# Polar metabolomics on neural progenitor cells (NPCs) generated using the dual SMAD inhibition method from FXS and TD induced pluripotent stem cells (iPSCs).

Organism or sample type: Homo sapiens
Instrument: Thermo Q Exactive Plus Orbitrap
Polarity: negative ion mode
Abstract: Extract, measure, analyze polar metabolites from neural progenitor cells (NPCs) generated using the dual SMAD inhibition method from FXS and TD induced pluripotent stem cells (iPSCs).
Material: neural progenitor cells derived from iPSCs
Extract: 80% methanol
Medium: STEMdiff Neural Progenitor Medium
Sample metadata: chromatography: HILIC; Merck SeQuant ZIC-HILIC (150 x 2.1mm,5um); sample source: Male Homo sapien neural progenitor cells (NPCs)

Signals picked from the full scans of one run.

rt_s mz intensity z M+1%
522 172.930 4.3e5 - -
522 175.161 4.2e5 - -
522 357.107 2.9e5 1 7
522 185.111 2.0e5 - -
523 168.042 1.1e6 - -
523 174.113 7.9e5 - -
523 89.013 3.4e5 - -
523 243.075 2.4e5 - -
523 695.244 1.5e5 - -
523 397.129 1.4e5 - -
524 351.094 1.3e5 - -
525 134.046 8.9e5 - -
525 188.057 6.6e5 - -
525 228.064 4.8e5 - -
525 228.089 4.4e5 1 17
525 371.071 2.9e5 - -
525 226.073 2.9e5 1 6
525 427.125 2.2e5 1 13
525 98.972 2.2e5 - -
525 189.041 2.1e5 - -
525 217.072 2.1e5 - -
525 226.048 1.8e5 - -
525 220.083 1.8e5 - -
525 98.965 1.7e5 - -
525 231.088 1.5e5 - -
525 126.018 1.4e5 - -
525 256.084 1.4e5 - -
525 224.057 1.3e5 - -
525 126.055 1.3e5 - -
525 280.036 8.8e5 1 6
526 89.042 3.7e5 - -
526 548.191 2.8e5 - -
526 267.072 1.4e5 - -
528 143.035 2.7e5 - -
528 301.065 2.0e5 - -
529 329.060 2.2e5 1 12
529 164.071 1.9e5 - -
529 192.066 1.7e5 - -
529 681.229 1.3e5 1 16
529 343.091 1.6e5 1 10
